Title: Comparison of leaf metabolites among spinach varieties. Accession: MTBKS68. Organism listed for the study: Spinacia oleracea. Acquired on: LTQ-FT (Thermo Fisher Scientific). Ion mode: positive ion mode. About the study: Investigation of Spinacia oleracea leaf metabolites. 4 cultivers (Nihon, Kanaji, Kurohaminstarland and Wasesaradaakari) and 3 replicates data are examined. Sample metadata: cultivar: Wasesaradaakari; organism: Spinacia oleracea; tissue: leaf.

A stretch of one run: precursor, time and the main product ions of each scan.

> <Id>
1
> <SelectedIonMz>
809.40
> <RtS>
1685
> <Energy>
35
Product m/z & rel. int. \\
780.43 & 999 \\
791.35 & 492 \\
708.48 & 308 \\
757.24 & 308 \\
716.56 & 307 \\
680.49 & 243 \\
766.34 & 222 \\
793.03 & 210 \\
781.41 & 198 \\
510.10 & 176 \\
790.24 & 164 \\
774.60 & 159 \\
396.17 & 157 \\
794.35 & 140 \\
697.83 & 132 \\
692.19 & 129 \\
755.56 & 127 \\
517.05 & 127 \\
681.63 & 105 \\
771.40 & 104 \\
775.92 & 95 \\
735.50 & 93 \\
//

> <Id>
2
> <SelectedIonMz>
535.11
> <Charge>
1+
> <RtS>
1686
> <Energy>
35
Product m/z & rel. int. \\
359.11 & 999 \\
//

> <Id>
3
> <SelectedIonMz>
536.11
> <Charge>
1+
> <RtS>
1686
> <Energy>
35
Product m/z & rel. int. \\
360.11 & 999 \\
359.13 & 438 \\
//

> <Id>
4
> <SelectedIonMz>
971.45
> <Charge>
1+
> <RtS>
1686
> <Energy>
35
Product m/z & rel. int. \\
904.08 & 999 \\
907.75 & 955 \\
433.77 & 594 \\
883.20 & 559 \\
791.57 & 317 \\
676.82 & 247 \\
622.48 & 241 \\
608.32 & 97 \\
//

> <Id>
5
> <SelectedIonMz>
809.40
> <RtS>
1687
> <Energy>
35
Product m/z & rel. int. \\
780.33 & 999 \\
781.34 & 361 \\
791.36 & 317 \\
735.54 & 132 \\
790.38 & 129 \\
716.78 & 129 \\
792.37 & 116 \\
396.33 & 108 \\
776.07 & 107 \\
674.32 & 106 \\
664.70 & 93 \\
557.07 & 78 \\
697.49 & 67 \\
763.50 & 62 \\
680.06 & 61 \\
492.36 & 61 \\
681.40 & 58 \\
739.80 & 54 \\
552.45 & 49 \\
647.26 & 44 \\
730.21 & 40 \\
569.32 & 38 \\
//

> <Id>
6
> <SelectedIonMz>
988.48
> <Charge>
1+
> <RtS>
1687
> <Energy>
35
Product m/z & rel. int. \\
931.82 & 999 \\
960.81 & 369 \\
825.09 & 326 \\
453.28 & 260 \\
960.21 & 181 \\
489.11 & 179 \\
454.11 & 131 \\
714.95 & 124 \\
408.45 & 75 \\
527.31 & 71 \\
//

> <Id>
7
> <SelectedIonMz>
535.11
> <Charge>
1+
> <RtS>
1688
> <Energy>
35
Product m/z & rel. int. \\
359.06 & 999 \\
//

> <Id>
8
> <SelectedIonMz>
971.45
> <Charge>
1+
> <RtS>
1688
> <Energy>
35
Product m/z & rel. int. \\
885.17 & 999 \\
930.53 & 791 \\
953.72 & 719 \\
869.19 & 489 \\
743.94 & 359 \\
940.89 & 316 \\
921.38 & 304 \\
809.62 & 293 \\
936.82 & 292 \\
928.45 & 290 \\
957.17 & 277 \\
917.11 & 239 \\
910.88 & 212 \\
394.36 & 177 \\
863.17 & 174 \\
954.91 & 159 \\
607.13 & 145 \\
484.89 & 129 \\
358.13 & 129 \\
345.90 & 118 \\
528.43 & 116 \\
656.66 & 116 \\
//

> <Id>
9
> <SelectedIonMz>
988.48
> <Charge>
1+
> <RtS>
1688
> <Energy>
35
Product m/z & rel. int. \\
970.14 & 999 \\
437.28 & 579 \\
569.20 & 448 \\
938.57 & 433 \\
826.62 & 415 \\
715.31 & 326 \\
825.82 & 303 \\
657.25 & 251 \\
956.65 & 241 \\
828.46 & 172 \\
969.10 & 152 \\
316.37 & 101 \\
677.37 & 101 \\
626.95 & 101 \\
517.58 & 95 \\
812.23 & 89 \\
810.92 & 56 \\
//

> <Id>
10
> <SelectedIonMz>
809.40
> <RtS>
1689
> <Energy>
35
Product m/z & rel. int. \\
780.31 & 999 \\
791.35 & 559 \\
753.16 & 446 \\
680.43 & 364 \\
786.68 & 340 \\
781.28 & 317 \\
664.18 & 261 \\
774.04 & 261 \\
686.05 & 242 \\
789.88 & 235 \\
743.04 & 223 \\
735.20 & 195 \\
646.10 & 183 \\
492.35 & 182 \\
784.83 & 182 \\
697.46 & 178 \\
538.27 & 165 \\
698.59 & 156 \\
726.51 & 154 \\
767.85 & 153 \\
790.57 & 150 \\
613.04 & 147 \\
//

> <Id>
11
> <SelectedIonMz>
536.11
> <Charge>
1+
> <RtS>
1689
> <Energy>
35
Product m/z & rel. int. \\
360.05 & 999 \\
359.07 & 513 \\
//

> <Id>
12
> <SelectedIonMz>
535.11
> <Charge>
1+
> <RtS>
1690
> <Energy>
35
Product m/z & rel. int. \\
359.12 & 999 \\
//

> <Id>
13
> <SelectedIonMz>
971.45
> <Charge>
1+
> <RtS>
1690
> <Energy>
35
Product m/z & rel. int. \\
875.82 & 999 \\
953.98 & 993 \\
887.82 & 859 \\
337.41 & 793 \\
933.83 & 709 \\
844.59 & 595 \\
893.96 & 540 \\
791.00 & 474 \\
885.53 & 408 \\
906.09 & 389 \\
833.43 & 384 \\
842.00 & 348 \\
593.18 & 317 \\
328.12 & 270 \\
572.25 & 243 \\
935.19 & 222 \\
939.65 & 185 \\
936.46 & 185 \\
795.56 & 184 \\
674.45 & 154 \\
428.53 & 137 \\
556.20 & 119 \\
//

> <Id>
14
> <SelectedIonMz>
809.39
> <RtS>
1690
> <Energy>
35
Product m/z & rel. int. \\
780.38 & 999 \\
680.40 & 783 \\
791.44 & 502 \\
781.39 & 410 \\
792.61 & 261 \\
790.32 & 161 \\
698.43 & 136 \\
553.66 & 121 \\
515.09 & 98 \\
787.43 & 97 \\
476.15 & 96 \\
681.34 & 94 \\
559.57 & 79 \\
570.20 & 78 \\
784.84 & 78 \\
271.17 & 70 \\
646.78 & 69 \\
763.37 & 60 \\
380.29 & 58 \\
699.65 & 58 \\
524.02 & 58 \\
481.31 & 56 \\
//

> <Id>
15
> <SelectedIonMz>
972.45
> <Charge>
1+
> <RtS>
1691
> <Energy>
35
Product m/z & rel. int. \\
919.28 & 999 \\
825.16 & 959 \\
818.60 & 939 \\
903.39 & 604 \\
944.43 & 463 \\
766.01 & 211 \\
609.26 & 199 \\
650.90 & 165 \\
810.41 & 147 \\
905.67 & 85 \\
776.49 & 56 \\
929.45 & 51 \\
//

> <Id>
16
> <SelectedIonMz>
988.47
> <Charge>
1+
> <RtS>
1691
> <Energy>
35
Product m/z & rel. int. \\
894.98 & 999 \\
947.45 & 453 \\
895.65 & 342 \\
890.25 & 284 \\
406.76 & 255 \\
970.40 & 220 \\
723.18 & 219 \\
791.21 & 208 \\
826.34 & 202 \\
381.55 & 170 \\
828.32 & 170 \\
351.38 & 146 \\
707.61 & 96 \\
455.43 & 77 \\
//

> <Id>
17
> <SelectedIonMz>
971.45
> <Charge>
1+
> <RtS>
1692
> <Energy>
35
Product m/z & rel. int. \\
951.79 & 999 \\
833.41 & 947 \\
950.57 & 827 \\
929.92 & 574 \\
877.44 & 541 \\
901.91 & 540 \\
901.04 & 472 \\
818.64 & 423 \\
930.94 & 402 \\
905.26 & 289 \\
462.26 & 276 \\
729.46 & 270 \\
578.97 & 270 \\
910.01 & 238 \\
781.45 & 227 \\
812.48 & 224 \\
836.69 & 217 \\
908.02 & 210 \\
783.24 & 205 \\
759.84 & 190 \\
446.24 & 178 \\
914.41 & 176 \\
//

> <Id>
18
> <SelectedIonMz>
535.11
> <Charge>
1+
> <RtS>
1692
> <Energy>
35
Product m/z & rel. int. \\
359.10 & 999 \\
//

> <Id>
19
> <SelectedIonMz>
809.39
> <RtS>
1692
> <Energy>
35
Product m/z & rel. int. \\
780.38 & 999 \\
791.40 & 351 \\
744.60 & 279 \\
781.35 & 246 \\
768.29 & 245 \\
680.38 & 209 \\
735.51 & 197 \\
777.15 & 173 \\
740.54 & 170 \\
698.00 & 161 \\
796.67 & 149 \\
379.34 & 143 \\
396.33 & 126 \\
755.33 & 117 \\
492.48 & 99 \\
709.65 & 95 \\
763.34 & 88 \\
750.49 & 88 \\
468.81 & 78 \\
790.64 & 77 \\
795.37 & 72 \\
513.00 & 72 \\
//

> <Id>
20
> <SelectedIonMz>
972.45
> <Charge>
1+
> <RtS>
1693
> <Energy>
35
Product m/z & rel. int. \\
632.29 & 999 \\
955.20 & 564 \\
810.34 & 542 \\
954.32 & 181 \\
569.38 & 164 \\
//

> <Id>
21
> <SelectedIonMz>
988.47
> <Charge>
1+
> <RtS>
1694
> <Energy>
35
Product m/z & rel. int. \\
883.37 & 999 \\
967.54 & 791 \\
888.89 & 327 \\
773.33 & 184 \\
592.99 & 128 \\
647.66 & 95 \\
453.09 & 84 \\
970.58 & 71 \\
341.31 & 66 \\
961.08 & 59 \\
//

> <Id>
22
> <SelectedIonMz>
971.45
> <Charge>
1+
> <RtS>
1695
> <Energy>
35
Product m/z & rel. int. \\
930.37 & 999 \\
955.11 & 703 \\
815.71 & 646 \\
676.35 & 456 \\
938.87 & 441 \\
849.81 & 362 \\
907.23 & 342 \\
873.95 & 323 \\
951.96 & 309 \\
833.77 & 308 \\
852.06 & 301 \\
666.54 & 301 \\
890.07 & 294 \\
878.11 & 282 \\
911.78 & 272 \\
411.07 & 255 \\
765.41 & 212 \\
891.63 & 197 \\
822.54 & 186 \\
670.39 & 186 \\
809.41 & 174 \\
946.74 & 166 \\
//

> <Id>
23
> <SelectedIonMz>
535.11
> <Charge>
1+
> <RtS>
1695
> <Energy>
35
Product m/z & rel. int. \\
359.07 & 999 \\
//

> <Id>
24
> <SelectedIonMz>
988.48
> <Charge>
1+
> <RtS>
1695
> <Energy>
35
Product m/z & rel. int. \\
971.23 & 999 \\
928.51 & 924 \\
962.11 & 718 \\
812.30 & 381 \\
711.28 & 362 \\
808.35 & 318 \\
898.69 & 279 \\
926.52 & 210 \\
967.62 & 202 \\
407.17 & 120 \\
648.01 & 106 \\
//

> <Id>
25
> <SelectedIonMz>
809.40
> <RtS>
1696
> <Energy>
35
Product m/z & rel. int. \\
780.44 & 999 \\
781.56 & 590 \\
791.49 & 571 \\
784.86 & 339 \\
379.26 & 290 \\
681.42 & 267 \\
698.50 & 259 \\
763.50 & 224 \\
628.07 & 202 \\
767.10 & 160 \\
739.53 & 152 \\
697.31 & 149 \\
764.63 & 144 \\
680.41 & 142 \\
509.26 & 140 \\
748.31 & 118 \\
357.91 & 116 \\
792.43 & 114 \\
612.41 & 112 \\
731.73 & 111 \\
452.19 & 103 \\
552.28 & 101 \\
//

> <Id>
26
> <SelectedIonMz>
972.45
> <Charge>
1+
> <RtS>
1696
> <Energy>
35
Product m/z & rel. int. \\
954.33 & 999 \\
860.99 & 834 \\
715.42 & 628 \\
533.45 & 249 \\
855.43 & 225 \\
592.33 & 221 \\
878.69 & 178 \\
932.26 & 163 \\
955.50 & 100 \\
439.07 & 86 \\
//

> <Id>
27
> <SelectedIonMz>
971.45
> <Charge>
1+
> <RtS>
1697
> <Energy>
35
Product m/z & rel. int. \\
953.93 & 999 \\
907.38 & 804 \\
888.06 & 546 \\
909.53 & 506 \\
838.33 & 409 \\
882.94 & 402 \\
661.26 & 389 \\
952.19 & 304 \\
524.66 & 286 \\
371.19 & 280 \\
810.77 & 221 \\
886.92 & 213 \\
438.38 & 207 \\
841.90 & 199 \\
910.57 & 198 \\
860.18 & 190 \\
423.31 & 175 \\
742.93 & 167 \\
797.32 & 136 \\
451.30 & 130 \\
879.25 & 130 \\
299.26 & 108 \\
//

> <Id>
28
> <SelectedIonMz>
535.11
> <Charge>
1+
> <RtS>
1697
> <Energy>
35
Product m/z & rel. int. \\
359.09 & 999 \\
//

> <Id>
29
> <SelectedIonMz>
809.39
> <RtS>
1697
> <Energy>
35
Product m/z & rel. int. \\
780.29 & 999 \\
781.44 & 534 \\
791.21 & 527 \\
680.77 & 467 \\
735.55 & 220 \\
752.26 & 162 \\
783.88 & 152 \\
792.70 & 118 \\
704.23 & 117 \\
664.46 & 100 \\
379.10 & 98 \\
773.26 & 94 \\
679.44 & 91 \\
449.14 & 88 \\
583.23 & 87 \\
721.25 & 86 \\
396.12 & 79 \\
549.78 & 77 \\
685.15 & 73 \\
420.96 & 66 \\
697.76 & 65 \\
565.17 & 64 \\
//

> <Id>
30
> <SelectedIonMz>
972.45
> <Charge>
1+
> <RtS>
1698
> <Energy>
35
Product m/z & rel. int. \\
948.34 & 999 \\
905.35 & 480 \\
740.15 & 315 \\
858.65 & 307 \\
571.84 & 281 \\
467.21 & 221 \\
822.46 & 183 \\
913.39 & 118 \\
396.07 & 102 \\
//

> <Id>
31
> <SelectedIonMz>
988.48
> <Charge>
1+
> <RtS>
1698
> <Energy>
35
Product m/z & rel. int. \\
971.12 & 999 \\
897.65 & 729 \\
830.39 & 234 \\
660.02 & 161 \\
745.50 & 157 \\
413.55 & 126 \\
823.17 & 116 \\
944.46 & 88 \\
934.00 & 85 \\
395.31 & 70 \\
358.37 & 31 \\
//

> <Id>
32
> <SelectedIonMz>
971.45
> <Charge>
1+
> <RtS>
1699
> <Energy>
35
Product m/z & rel. int. \\
951.31 & 999 \\
954.11 & 536 \\
945.51 & 482 \\
911.70 & 392 \\
795.02 & 380 \\
791.50 & 267 \\
896.92 & 249 \\
872.28 & 245 \\
775.15 & 244 \\
671.51 & 231 \\
742.47 & 221 \\
568.17 & 209 \\
956.88 & 195 \\
908.49 & 150 \\
663.70 & 139 \\
793.17 & 137 \\
728.12 & 127 \\
470.37 & 127 \\
955.25 & 125 \\
725.17 & 118 \\
480.27 & 103 \\
895.95 & 89 \\
//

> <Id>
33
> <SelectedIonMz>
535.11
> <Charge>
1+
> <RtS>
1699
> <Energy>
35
Product m/z & rel. int. \\
359.05 & 999 \\
//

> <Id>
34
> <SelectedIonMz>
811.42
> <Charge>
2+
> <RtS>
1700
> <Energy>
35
Product m/z & rel. int. \\
736.96 & 999 \\
680.16 & 435 \\
788.47 & 248 \\
1165.55 & 193 \\
680.92 & 184 \\
736.30 & 172 \\
722.75 & 130 \\
666.26 & 126 \\
1164.53 & 83 \\
1222.54 & 75 \\
793.98 & 75 \\
728.05 & 64 \\
1066.48 & 63 \\
793.27 & 52 \\
723.62 & 49 \\
1166.57 & 47 \\
1065.42 & 43 \\
666.94 & 38 \\
737.96 & 37 \\
995.45 & 36 \\
1223.64 & 33 \\
994.58 & 32 \\
//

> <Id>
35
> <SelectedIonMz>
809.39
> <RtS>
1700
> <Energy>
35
Product m/z & rel. int. \\
780.45 & 999 \\
791.49 & 532 \\
680.29 & 338 \\
781.39 & 320 \\
744.46 & 292 \\
687.68 & 250 \\
761.09 & 205 \\
763.94 & 158 \\
790.41 & 156 \\
698.48 & 133 \\
681.53 & 131 \\
735.87 & 125 \\
327.35 & 107 \\
396.12 & 96 \\
639.24 & 93 \\
765.05 & 93 \\
583.22 & 78 \\
665.43 & 78 \\
682.43 & 75 \\
776.12 & 74 \\
667.29 & 74 \\
362.27 & 73 \\
//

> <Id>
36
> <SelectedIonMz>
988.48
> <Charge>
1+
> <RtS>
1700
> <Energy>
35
Product m/z & rel. int. \\
890.80 & 999 \\
900.84 & 695 \\
969.87 & 428 \\
719.58 & 243 \\
889.62 & 233 \\
437.11 & 218 \\
930.39 & 147 \\
914.49 & 94 \\
//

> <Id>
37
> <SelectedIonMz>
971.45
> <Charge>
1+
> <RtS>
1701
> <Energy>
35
Product m/z & rel. int. \\
880.26 & 999 \\
739.29 & 814 \\
852.99 & 736 \\
811.17 & 627 \\
797.66 & 395 \\
927.16 & 352 \\
836.55 & 331 \\
686.80 & 295 \\
738.32 & 259 \\
838.56 & 200 \\
924.68 & 159 \\
731.58 & 142 \\
927.86 & 141 \\
841.25 & 140 \\
341.59 & 138 \\
882.48 & 125 \\
929.15 & 121 \\
840.56 & 119 \\
921.28 & 100 \\
805.33 & 90 \\
//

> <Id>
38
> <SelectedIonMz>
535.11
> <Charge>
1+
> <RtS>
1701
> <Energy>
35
Product m/z & rel. int. \\
359.05 & 999 \\
//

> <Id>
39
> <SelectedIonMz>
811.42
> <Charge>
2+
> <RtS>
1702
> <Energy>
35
Product m/z & rel. int. \\
736.74 & 999 \\
680.19 & 479 \\
737.41 & 235 \\
1165.47 & 206 \\
722.96 & 191 \\
680.89 & 148 \\
666.25 & 142 \\
788.32 & 140 \\
793.59 & 116 \\
1164.51 & 80 \\
1222.53 & 77 \\
728.05 & 74 \\
1066.53 & 74 \\
788.98 & 62 \\
1166.50 & 55 \\
666.95 & 41 \\
995.41 & 39 \\
1065.50 & 36 \\
801.85 & 35 \\
1221.60 & 33 \\
//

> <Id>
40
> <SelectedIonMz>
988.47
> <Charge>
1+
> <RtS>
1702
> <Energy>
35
Product m/z & rel. int. \\
971.09 & 999 \\
302.27 & 282 \\
391.68 & 164 \\
902.06 & 105 \\
756.35 & 89 \\
955.35 & 83 \\
812.57 & 77 \\
970.27 & 54 \\
//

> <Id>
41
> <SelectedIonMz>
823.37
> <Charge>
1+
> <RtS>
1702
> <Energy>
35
Product m/z & rel. int. \\
669.49 & 999 \\
805.38 & 866 \\
773.29 & 690 \\
724.56 & 620 \\
732.94 & 534 \\
776.15 & 496 \\
423.23 & 478 \\
779.37 & 471 \\
284.58 & 442 \\
661.81 & 435 \\
702.84 & 421 \\
541.24 & 414 \\
808.54 & 398 \\
740.35 & 392 \\
396.18 & 389 \\
793.39 & 372 \\
516.39 & 353 \\
628.86 & 336 \\
757.11 & 318 \\
402.74 & 317 \\
647.34 & 316 \\
735.45 & 268 \\
//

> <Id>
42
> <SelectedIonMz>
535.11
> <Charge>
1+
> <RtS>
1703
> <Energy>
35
Product m/z & rel. int. \\
359.07 & 999 \\
//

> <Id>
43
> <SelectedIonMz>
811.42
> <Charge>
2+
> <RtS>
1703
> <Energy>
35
Product m/z & rel. int. \\
736.77 & 999 \\
680.26 & 472 \\
737.43 & 323 \\
788.49 & 228 \\
1165.62 & 171 \\
680.97 & 164 \\
722.74 & 149 \\
666.17 & 133 \\
1164.76 & 115 \\
793.70 & 111 \\
1222.55 & 98 \\
1066.50 & 87 \\
727.99 & 80 \\
723.43 & 77 \\
666.96 & 54 \\
1065.50 & 47 \\
1166.55 & 44 \\
995.45 & 38 \\
801.97 & 34 \\
1067.40 & 34 \\
1221.56 & 33 \\
//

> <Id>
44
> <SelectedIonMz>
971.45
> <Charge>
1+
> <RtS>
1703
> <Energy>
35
Product m/z & rel. int. \\
941.94 & 999 \\
828.20 & 686 \\
807.71 & 329 \\
921.44 & 301 \\
464.37 & 239 \\
808.42 & 184 \\
919.17 & 175 \\
825.68 & 150 \\
809.34 & 149 \\
346.10 & 144 \\
442.23 & 128 \\
378.43 & 122 \\
955.58 & 105 \\
935.23 & 104 \\
417.54 & 103 \\
884.93 & 97 \\
801.22 & 97 \\
461.17 & 91 \\
664.67 & 75 \\
953.13 & 56 \\
746.43 & 40 \\
567.58 & 39 \\
//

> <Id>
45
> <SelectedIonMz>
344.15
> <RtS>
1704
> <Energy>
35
Product m/z & rel. int. \\
177.11 & 999 \\
330.15 & 240 \\
145.17 & 69 \\
//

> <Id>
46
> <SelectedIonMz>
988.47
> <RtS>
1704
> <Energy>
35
Product m/z & rel. int. \\
963.29 & 999 \\
962.05 & 685 \\
826.59 & 198 \\
959.19 & 142 \\
930.95 & 138 \\
437.03 & 110 \\
498.81 & 100 \\
650.92 & 86 \\
942.35 & 58 \\
956.27 & 42 \\
//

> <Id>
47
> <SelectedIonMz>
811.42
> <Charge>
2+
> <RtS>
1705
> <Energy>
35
Product m/z & rel. int. \\
736.92 & 999 \\
680.22 & 464 \\
1165.55 & 171 \\
666.16 & 116 \\
722.74 & 112 \\
788.27 & 106 \\
681.04 & 104 \\
793.68 & 97 \\
1164.42 & 70 \\
1222.51 & 64 \\
789.01 & 63 \\
1066.53 & 58 \\
995.45 & 50 \\
1065.44 & 42 \\
666.93 & 40 \\
727.97 & 39 \\
1221.58 & 38 \\
1166.53 & 35 \\
738.08 & 34 \\
723.53 & 30 \\
//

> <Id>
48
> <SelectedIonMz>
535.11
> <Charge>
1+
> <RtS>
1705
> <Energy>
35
Product m/z & rel. int. \\
359.11 & 999 \\
//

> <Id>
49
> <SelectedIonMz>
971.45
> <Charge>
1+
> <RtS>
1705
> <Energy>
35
Product m/z & rel. int. \\
937.74 & 999 \\
953.79 & 456 \\
947.81 & 328 \\
928.44 & 303 \\
734.70 & 280 \\
854.93 & 252 \\
743.60 & 206 \\
822.84 & 198 \\
443.35 & 164 \\
806.18 & 139 \\
907.82 & 138 \\
909.54 & 120 \\
911.44 & 106 \\
888.58 & 106 \\
632.16 & 101 \\
370.14 & 89 \\
279.18 & 85 \\
774.70 & 80 \\
841.17 & 73 \\
610.49 & 71 \\
838.65 & 69 \\
332.22 & 56 \\
//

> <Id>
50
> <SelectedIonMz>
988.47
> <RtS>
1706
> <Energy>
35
Product m/z & rel. int. \\
873.68 & 999 \\
594.47 & 892 \\
//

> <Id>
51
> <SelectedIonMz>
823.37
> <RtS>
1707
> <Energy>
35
Product m/z & rel. int. \\
795.52 & 999 \\
762.05 & 749 \\
743.15 & 482 \\
647.22 & 397 \\
668.55 & 374 \\
547.91 & 340 \\
661.21 & 262 \\
788.98 & 222 \\
800.33 & 220 \\
808.54 & 206 \\
345.23 & 184 \\
574.26 & 123 \\
804.82 & 112 \\
363.34 & 87 \\
571.26 & 51 \\
//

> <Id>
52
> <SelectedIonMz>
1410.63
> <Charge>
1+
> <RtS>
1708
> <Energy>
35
Product m/z & rel. int. \\
1311.89 & 999 \\
//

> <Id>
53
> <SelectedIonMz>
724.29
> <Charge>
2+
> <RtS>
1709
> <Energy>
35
Product m/z & rel. int. \\
1315.15 & 999 \\
849.26 & 948 \\
658.09 & 864 \\
570.20 & 733 \\
548.28 & 398 \\
473.15 & 382 \\
592.12 & 321 \\
407.01 & 320 \\
635.12 & 208 \\
1259.36 & 162 \\
701.93 & 143 \\
319.12 & 113 \\
1007.16 & 107 \\
328.09 & 103 \\
1168.99 & 101 \\
504.12 & 98 \\
636.29 & 92 \\
481.37 & 73 \\
691.41 & 72 \\
564.24 & 70 \\
526.33 & 70 \\
519.15 & 70 \\
//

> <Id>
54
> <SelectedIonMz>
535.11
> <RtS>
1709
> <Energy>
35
Product m/z & rel. int. \\
359.10 & 999 \\
//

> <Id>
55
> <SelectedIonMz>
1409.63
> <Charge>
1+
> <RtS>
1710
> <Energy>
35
Product m/z & rel. int. \\
1283.09 & 999 \\
//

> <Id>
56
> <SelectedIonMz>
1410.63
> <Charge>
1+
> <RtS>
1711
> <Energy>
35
Product m/z & rel. int. \\
550.34 & 999 \\
480.21 & 404 \\
1386.92 & 397 \\
1290.15 & 193 \\
1015.51 & 145 \\
1029.70 & 125 \\
//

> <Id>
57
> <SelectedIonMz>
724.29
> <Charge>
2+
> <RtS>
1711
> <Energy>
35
Product m/z & rel. int. \\
849.25 & 999 \\
1315.35 & 959 \\
658.19 & 925 \\
570.16 & 884 \\
548.20 & 401 \\
407.18 & 322 \\
473.16 & 293 \\
592.22 & 256 \\
1259.23 & 248 \\
702.07 & 213 \\
319.12 & 183 \\
1314.67 & 150 \\
504.22 & 135 \\
636.16 & 133 \\
635.10 & 131 \\
328.22 & 115 \\
394.08 & 99 \\
1007.47 & 86 \\
945.30 & 84 \\
699.07 & 84 \\
482.16 & 72 \\
1037.17 & 68 \\
//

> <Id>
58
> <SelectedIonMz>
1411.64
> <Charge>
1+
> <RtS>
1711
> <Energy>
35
Product m/z & rel. int. \\
1092.71 & 999 \\
//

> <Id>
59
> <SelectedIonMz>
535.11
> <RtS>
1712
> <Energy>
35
Product m/z & rel. int. \\
359.11 & 999 \\
345.00 & 53 \\
//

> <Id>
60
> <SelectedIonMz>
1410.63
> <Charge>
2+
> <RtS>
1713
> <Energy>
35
Product m/z & rel. int. \\
1187.37 & 999 \\
1241.06 & 999 \\
//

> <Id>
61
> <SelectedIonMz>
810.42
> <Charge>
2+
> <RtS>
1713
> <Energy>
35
Product m/z & rel. int. \\
736.73 & 999 \\
680.19 & 598 \\
737.46 & 281 \\
1165.48 & 217 \\
788.28 & 153 \\
666.48 & 150 \\
681.01 & 139 \\
722.81 & 112 \\
793.62 & 108 \\
788.98 & 104 \\
1066.47 & 90 \\
1222.50 & 83 \\
1166.52 & 78 \\
1164.50 & 77 \\
1065.49 & 76 \\
723.48 & 62 \\
728.47 & 55 \\
1221.60 & 42 \\
727.71 & 41 \\
995.50 & 35 \\
665.80 & 32 \\
1223.58 & 31 \\
//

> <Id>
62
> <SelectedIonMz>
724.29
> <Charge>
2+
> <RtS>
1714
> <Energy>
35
Product m/z & rel. int. \\
1315.23 & 999 \\
658.15 & 904 \\
849.27 & 782 \\
570.20 & 722 \\
473.15 & 393 \\
548.24 & 350 \\
702.04 & 266 \\
407.14 & 259 \\
592.21 & 256 \\
1259.24 & 207 \\
319.14 & 145 \\
394.01 & 144 \\
504.01 & 141 \\
1007.36 & 130 \\
691.13 & 93 \\
328.26 & 92 \\
466.86 & 89 \\
519.20 & 88 \\
635.06 & 84 \\
547.21 & 83 \\
585.13 & 82 \\
1037.16 & 82 \\
//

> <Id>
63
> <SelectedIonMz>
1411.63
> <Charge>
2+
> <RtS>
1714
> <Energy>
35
Product m/z & rel. int. \\
1365.63 & 999 \\
1388.69 & 224 \\
1387.35 & 88 \\
//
